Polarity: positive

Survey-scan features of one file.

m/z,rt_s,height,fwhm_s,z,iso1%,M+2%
414.161,201,2.7e3,3,-,-,-
862.239,201,1.4e3,2,1,41,33
207.059,201,1.1e3,4,-,-,-
202.125,201,7.8e2,3,-,-,-
415.172,201,7.5e2,3,-,-,-
253.116,201,4.8e2,3,-,-,-
416.168,201,4.4e2,3,1,25,7
381.145,201,4.2e2,3,1,19,13
254.112,201,3.8e2,3,-,-,-
494.127,201,3.3e2,2,-,-,-
184.119,201,2.6e2,3,-,-,-
942.199,201,1.7e2,2,-,-,-
203.133,201,1.6e2,3,-,-,-
369.115,201,8.8e2,3,1,26,8
498.178,201,3.2e2,2,1,29,-
817.186,201,3.0e2,2,1,39,31
208.067,201,2.1e2,3,-,-,-
130.066,202,4.4e2,4,-,-,-
502.995,202,2.8e2,4,-,-,-
422.029,202,2.1e2,4,1,34,-
207.066,206,3.0e2,3,-,-,-
225.082,206,1.3e2,3,-,-,-
249.090,210,1.9e2,3,-,-,-
130.969,213,1.2e2,27,-,-,-
757.236,213,1.3e2,3,-,-,-
279.138,214,2.0e2,4,-,-,-
277.169,217,1.8e2,3,-,-,-
369.124,221,1.6e2,3,1,24,-
741.237,224,2.4e3,3,1,37,11
595.176,224,5.9e2,3,1,28,12
433.119,224,4.2e2,3,1,24,-
182.066,225,2.2e2,3,-,-,-
225.076,230,1.1e3,3,-,-,-
664.119,230,4.0e2,3,-,-,-
386.125,230,3.3e2,4,-,-,-
441.053,230,3.2e2,4,-,-,-
635.166,230,2.9e2,3,1,36,-
827.182,230,2.7e2,3,1,38,23
795.249,230,2.2e2,3,1,38,-
224.072,230,2.1e2,4,-,-,-
607.153,230,2.1e2,3,1,61,-
226.084,230,2.0e2,2,-,-,-
387.132,230,1.9e2,3,-,-,-
826.178,230,1.7e2,3,-,-,-
487.058,230,1.6e2,4,1,27,-
673.136,230,1.5e2,3,-,-,-
440.046,230,4.2e2,3,-,-,-
665.128,230,3.6e2,3,1,28,26
208.074,230,3.2e2,3,-,-,-
404.163,230,2.4e2,3,1,21,-
411.091,230,1.8e2,3,1,23,-
425.091,230,1.7e2,2,1,25,-
790.293,230,1.5e2,4,-,-,-
409.117,230,1.4e2,3,-,-,-
533.007,232,2.1e2,2,-,-,-
399.126,233,6.8e2,3,1,22,-
237.072,233,5.7e2,3,-,-,-
160.077,233,3.9e2,3,1,13,-
193.128,234,2.9e2,4,-,-,-
209.158,235,1.8e2,4,-,-,-
225.080,238,3.1e2,4,-,-,-
207.065,238,6.9e2,2,-,-,-
757.233,238,5.4e2,3,1,38,-
404.161,238,4.4e2,4,1,21,-
440.046,238,2.6e2,3,-,-,-
611.169,238,2.0e2,3,-,-,-
441.054,238,1.9e2,3,-,-,-
425.088,238,1.4e2,5,-,-,-
411.094,238,1.3e2,3,-,-,-
224.072,238,1.3e2,3,-,-,-
207.142,241,2.9e2,3,1,20,-
209.157,241,1.7e2,3,-,-,-
442.135,241,1.3e2,3,-,-,-
1343.379,250,7.4e2,4,1,64,30
193.054,252,1.2e2,3,1,14,-
595.174,255,1.8e3,3,1,32,9
433.119,256,2.5e2,3,1,30,-
236.185,260,5.0e2,4,-,-,-
235.559,261,1.3e2,3,-,-,-
575.184,262,2.4e2,4,1,26,8
130.068,267,1.3e2,3,-,-,-
399.127,268,3.4e2,3,-,-,-
237.073,268,3.2e2,3,1,21,-
160.078,268,3.5e2,5,1,17,-
579.177,276,2.1e3,4,1,32,8
433.117,277,1.1e3,3,1,26,-
434.121,277,2.9e2,5,-,-,-
632.089,277,1.2e2,4,1,41,-
503.199,280,1.5e2,3,-,-,-
392.048,293,1.8e2,6,-,-,-
350.013,293,1.6e2,6,-,-,-
703.160,293,2.6e2,5,-,-,-
1075.187,294,1.3e3,4,1,48,32
340.081,294,9.0e2,5,-,-,-
1415.275,294,8.2e2,3,1,61,40
208.075,294,6.3e2,5,1,21,-
698.204,294,6.0e2,4,1,34,-
341.088,294,5.5e2,5,1,24,-
323.081,294,4.7e2,4,1,22,-
207.483,294,3.7e2,3,-,-,-
175.041,294,3.1e2,5,1,16,-
681.174,294,2.6e2,4,1,43,-
679.161,294,2.5e2,4,1,65,-
1385.311,294,1.9e2,4,1,61,-
987.218,294,1.8e2,4,1,45,23
1414.270,294,1.8e2,4,-,-,-
633.120,294,1.5e2,3,1,42,-
1059.164,294,1.4e2,4,-,-,-
513.105,294,1.4e2,5,1,29,-
700.165,294,1.3e2,5,-,-,-
647.134,294,2.0e3,4,1,33,11
1045.223,294,5.1e2,4,1,50,20
1074.181,294,4.1e2,4,-,-,-
517.142,294,2.3e2,4,1,26,-
325.061,294,2.2e2,9,1,24,-
383.112,294,1.3e2,4,-,-,-
225.079,295,2.6e2,5,-,-,-
561.170,297,1.3e2,5,1,37,-
207.058,298,1.4e3,4,-,-,-
735.097,298,1.0e3,4,1,34,25
358.116,298,7.2e2,4,1,20,6
435.031,298,4.2e2,5,-,-,-
705.139,298,3.6e2,4,-,-,-
379.049,298,1.7e2,9,-,-,-
363.072,298,1.4e2,5,1,19,-
734.092,299,4.6e2,4,-,-,-
719.113,299,1.3e2,4,-,-,-
395.011,299,3.3e2,5,1,23,-
436.035,299,2.5e2,6,1,28,-
365.050,300,1.5e2,10,-,-,-
339.074,300,1.4e2,8,-,-,-
191.146,308,1.3e2,4,1,12,-
222.101,313,3.0e2,5,-,-,-
437.068,313,1.9e2,5,-,-,-
384.156,313,1.8e2,5,-,-,-
575.182,325,1.6e3,6,1,34,10
1202.412,325,1.9e2,4,1,63,-
592.187,326,2.3e2,6,1,61,-
207.068,326,1.5e2,6,-,-,-
130.969,328,1.2e2,38,-,-,-
113.966,337,1.5e2,303,-,-,-
202.129,343,2.1e2,6,-,-,-
369.122,344,5.0e2,7,1,26,5
592.186,345,1.3e2,7,-,-,-
236.116,354,5.0e2,7,1,15,12
398.171,354,2.9e2,7,1,25,15
451.083,354,2.7e2,7,1,31,18
532.051,354,1.6e2,8,-,-,-
575.184,375,1.7e2,16,-,-,-
130.969,443,1.3e2,273,-,-,-
158.964,447,3.0e2,347,1,12,-
186.961,523,1.2e2,172,-,-,-
387.183,535,8.7e2,23,1,28,6
418.227,536,2.2e2,32,1,28,-
388.191,563,1.2e2,10,-,-,-
528.418,735,1.4e2,31,-,-,-
484.391,735,1.8e2,28,1,28,-
440.366,735,1.4e2,20,-,-,-
149.026,767,1.9e2,27,-,-,-
658.522,843,1.4e2,55,-,-,-
614.494,845,1.4e2,29,-,-,-
570.467,848,1.4e2,63,-,-,-
182.967,859,1.3e2,45,-,-,-
282.283,898,2.6e2,12,-,-,-
482.443,902,1.4e2,7,-,-,-
620.272,908,4.5e2,9,-,-,-
621.280,908,9.6e2,8,1,37,11
182.968,908,1.9e2,43,-,-,-
143.964,908,1.4e2,35,-,-,-
440.368,910,1.2e2,7,-,-,-
111.524,911,1.9e2,51,-,-,-
454.402,913,1.3e2,5,-,-,-
480.457,913,1.2e2,27,-,-,-
496.481,913,1.3e2,6,-,-,-
508.490,913,1.2e2,19,1,53,-
440.374,914,1.3e2,3,-,-,-
112.018,915,5.2e2,59,-,-,-
110.020,916,1.3e2,55,-,-,-
141.987,916,1.5e2,8,-,-,-
139.991,917,3.3e2,57,-,-,-
182.972,917,2.2e2,19,-,-,-
508.496,918,1.5e2,3,-,-,-
100.510,919,3.1e2,46,-,-,-
141.963,920,2.0e2,34,-,-,-
140.999,920,1.5e2,50,-,-,-
614.496,920,1.2e2,5,-,-,-
111.018,921,9.1e2,126,-,-,-
371.106,921,1.7e2,7,1,32,23
508.490,921,1.4e2,4,-,-,-
223.992,922,1.4e2,111,-,-,-
594.288,922,1.2e2,5,-,-,-
184.989,922,2.8e2,87,-,-,-
593.285,923,2.6e2,7,1,42,-
143.964,923,1.6e2,50,-,-,-
186.983,924,1.5e2,44,-,-,-
570.483,924,1.2e2,5,-,-,-
182.974,928,2.1e2,37,-,-,-
614.505,928,1.2e2,7,-,-,-
526.441,930,1.3e2,21,-,-,-
508.492,931,1.7e2,19,-,-,-
482.475,931,1.3e2,11,-,-,-
548.520,932,1.5e2,5,-,-,-
522.508,933,1.6e2,24,-,-,-
494.476,934,1.5e2,28,-,-,-
522.504,934,1.7e2,2,-,-,-
520.493,935,1.4e2,37,-,-,-
512.520,935,1.2e2,4,-,-,-
506.475,936,1.2e2,15,-,-,-
614.498,937,1.3e2,11,-,-,-
454.399,937,1.4e2,5,-,-,-
440.369,939,1.5e2,23,-,-,-
510.507,940,1.6e2,5,-,-,-
576.559,940,1.2e2,8,-,-,-
560.523,940,1.2e2,17,-,-,-
338.348,941,1.5e2,11,-,-,-
496.488,941,1.4e2,5,-,-,-
440.364,941,1.6e2,15,-,-,-
534.508,941,1.5e2,42,-,-,-
546.507,941,1.4e2,13,-,-,-
532.488,941,1.2e2,32,-,-,-
338.344,942,1.5e2,9,-,-,-
144.987,942,1.3e2,48,-,-,-
496.482,942,1.6e2,6,-,-,-
536.526,944,1.7e2,6,-,-,-
520.492,944,1.4e2,11,-,-,-
570.477,944,1.6e2,15,-,-,-
669.301,945,1.3e2,6,1,44,-
141.964,945,1.9e2,11,-,-,-
510.503,945,1.7e2,17,-,-,-
496.488,947,1.4e2,16,-,-,-
574.536,947,1.3e2,37,-,-,-
560.522,947,1.3e2,58,-,-,-
570.470,947,1.7e2,14,-,-,-
580.585,947,1.3e2,25,-,-,-
508.490,948,1.5e2,22,-,-,-
590.574,948,1.2e2,21,-,-,-
562.539,948,1.6e2,64,-,-,-
606.599,948,1.3e2,25,-,-,-
454.389,948,1.3e2,5,-,-,-
468.418,949,1.5e2,4,-,-,-
540.553,949,1.3e2,36,-,-,-
524.521,950,1.8e2,41,1,47,-
538.538,950,1.8e2,43,-,-,-
534.506,950,1.6e2,15,-,-,-
550.539,951,1.9e2,61,1,58,-
395.226,951,1.7e2,8,-,-,-
576.554,951,1.6e2,56,-,-,-
406.936,951,1.3e2,7,1,40,-
522.507,951,1.9e2,35,-,-,-
494.473,951,1.3e2,17,-,-,-
564.556,952,1.9e2,26,1,52,-
604.586,952,1.2e2,36,1,49,-
536.523,952,1.9e2,64,-,-,-
408.934,952,1.9e2,7,1,24,-
572.476,952,1.8e2,6,-,-,-
482.441,953,2.0e2,9,-,-,-
658.525,953,1.3e2,32,-,-,-
614.509,953,1.8e2,6,-,-,-
552.555,954,1.8e2,44,-,-,-
548.523,954,1.6e2,58,-,-,-
546.505,957,1.3e2,33,-,-,-
526.541,957,1.2e2,16,-,-,-
588.557,958,1.2e2,5,-,-,-
604.580,958,1.3e2,6,-,-,-
570.473,960,2.0e2,23,-,-,-
524.517,960,1.6e2,14,-,-,-
590.570,960,1.5e2,53,-,-,-
572.456,961,2.0e2,5,-,-,-
141.963,961,1.6e2,27,-,-,-
592.586,961,1.5e2,44,-,-,-
512.421,961,1.2e2,21,-,-,-
284.298,963,1.8e2,7,1,27,-
566.569,963,1.7e2,74,-,-,-
578.570,963,1.7e2,55,-,-,-
606.599,963,1.4e2,6,1,39,-
534.500,963,1.3e2,6,-,-,-
498.406,964,1.3e2,20,-,-,-
496.477,964,1.5e2,5,-,-,-
531.420,965,2.6e2,7,-,-,-
310.311,965,8.5e2,6,1,29,-
184.989,965,1.4e2,20,-,-,-
508.492,966,1.3e2,6,-,-,-
520.488,966,1.2e2,25,-,-,-
454.385,966,1.7e2,10,-,-,-
534.506,966,1.3e2,17,-,-,-
554.563,966,1.2e2,4,-,-,-
440.366,968,2.1e2,25,-,-,-
454.394,968,1.9e2,4,-,-,-
510.504,968,1.5e2,6,-,-,-
608.610,968,1.2e2,32,-,-,-
606.600,969,1.3e2,8,-,-,-
614.509,970,2.0e2,17,-,-,-
526.440,971,1.6e2,18,-,-,-
482.430,971,1.8e2,12,-,-,-
658.529,971,1.5e2,14,-,-,-
554.568,971,1.3e2,15,-,-,-
508.485,973,1.3e2,11,-,-,-
586.494,974,1.3e2,6,-,-,-
336.328,974,2.7e2,5,-,-,-
410.359,975,1.7e2,10,-,-,-
592.585,975,1.6e2,14,-,-,-
600.513,975,1.3e2,5,-,-,-
424.374,975,1.3e2,21,-,-,-
510.499,976,1.2e2,10,-,-,-
556.453,976,1.2e2,16,-,-,-
454.387,976,1.6e2,11,-,-,-
445.332,976,1.4e2,43,-,-,-
538.534,977,1.5e2,28,-,-,-
628.205,978,3.3e2,4,1,60,48
642.217,978,1.4e2,4,-,-,-
468.395,978,1.2e2,4,-,-,-
697.452,979,1.6e2,5,1,35,-
522.501,980,1.3e2,17,-,-,-
622.622,980,1.2e2,6,-,-,-
424.380,980,1.5e2,10,-,-,-
600.515,981,1.7e2,4,-,-,-
606.600,981,1.3e2,6,-,-,-
542.441,981,1.2e2,25,-,-,-
607.298,981,4.7e3,4,1,44,12
410.361,981,1.8e2,27,-,-,-
629.283,981,1.7e2,4,-,-,-
655.289,981,1.7e2,4,1,47,-
639.293,981,1.4e2,4,1,49,-
592.588,981,1.3e2,9,-,-,-
606.292,982,1.3e3,5,-,-,-
1213.597,982,2.7e2,3,1,58,-
529.429,982,1.2e2,6,-,-,-
554.570,982,1.2e2,21,-,-,-
920.707,983,1.4e2,7,1,53,-
564.556,983,1.3e2,7,-,-,-
876.678,985,1.9e2,5,1,50,-
881.635,985,1.4e2,8,1,56,-
512.425,986,1.3e2,10,-,-,-
438.396,986,1.3e2,8,-,-,-
832.652,987,2.4e2,7,1,58,26
837.608,987,1.5e2,6,1,51,26
548.519,988,1.2e2,20,-,-,-
788.623,989,3.3e2,7,1,55,28
487.387,989,1.4e2,23,-,-,-
793.582,989,1.6e2,7,-,-,-
564.549,989,1.4e2,8,-,-,-
438.393,990,1.3e2,22,-,-,-
592.582,991,1.3e2,18,-,-,-
615.510,991,1.2e2,13,-,-,-
744.597,991,4.1e2,6,1,45,25
424.374,991,1.5e2,14,-,-,-
749.553,991,1.5e2,7,-,-,-
498.409,991,1.4e2,38,-,-,-
489.390,992,1.3e2,4,-,-,-
556.462,992,1.4e2,16,-,-,-
700.571,993,4.6e2,7,1,43,35
705.528,993,1.2e2,8,-,-,-
447.325,993,3.5e2,5,-,-,-
101.071,994,4.1e2,132,-,-,-
572.461,994,1.8e2,24,-,-,-
658.531,994,1.8e2,4,-,-,-
594.598,994,1.3e2,27,-,-,-
552.547,994,1.2e2,6,-,-,-
670.571,994,1.2e2,7,-,-,-
656.544,995,4.7e2,7,1,43,-
661.510,995,1.4e2,7,-,-,-
531.437,995,1.3e2,5,-,-,-
612.518,996,4.7e2,6,1,43,-
528.424,996,2.2e2,78,-,-,-
613.515,996,1.8e2,9,-,-,-
580.584,996,1.4e2,56,-,-,-
658.538,997,1.7e2,5,-,-,-
614.505,997,2.1e2,25,-,-,-
617.492,997,1.4e2,8,-,-,-
568.491,998,3.9e2,7,-,-,-
570.474,998,2.0e2,26,-,-,-
573.453,998,1.8e2,4,-,-,-
572.468,998,1.7e2,10,-,-,-
468.410,998,1.5e2,9,-,-,-
600.514,998,1.3e2,5,-,-,-
526.443,998,1.7e2,27,-,-,-
482.415,998,1.5e2,7,-,-,-
528.426,999,2.2e2,6,-,-,-
494.460,999,1.5e2,6,-,-,-
524.470,999,3.0e2,3,1,52,-
529.432,1000,2.2e2,53,-,-,-
538.505,1000,2.1e2,5,-,-,-
485.391,1000,2.0e2,23,-,-,-
441.367,1000,1.6e2,33,-,-,-
550.528,1001,1.2e2,5,-,-,-
480.438,1001,2.0e2,10,1,48,-
436.389,1001,1.3e2,21,-,-,-
391.285,1002,1.8e3,4,-,-,-
413.273,1002,5.7e2,4,1,29,-
149.025,1002,4.8e2,4,1,14,-
803.559,1002,3.3e2,3,1,55,24
279.163,1002,2.7e2,5,-,-,-
401.293,1002,1.7e2,80,-,-,-
429.251,1002,1.3e2,3,-,-,-
608.609,1002,1.2e2,9,-,-,-
167.037,1002,1.6e2,4,-,-,-
445.332,1002,1.5e2,12,-,-,-
393.305,1003,2.5e2,6,-,-,-
371.318,1004,2.9e2,5,-,-,-
445.326,1004,1.5e2,18,-,-,-
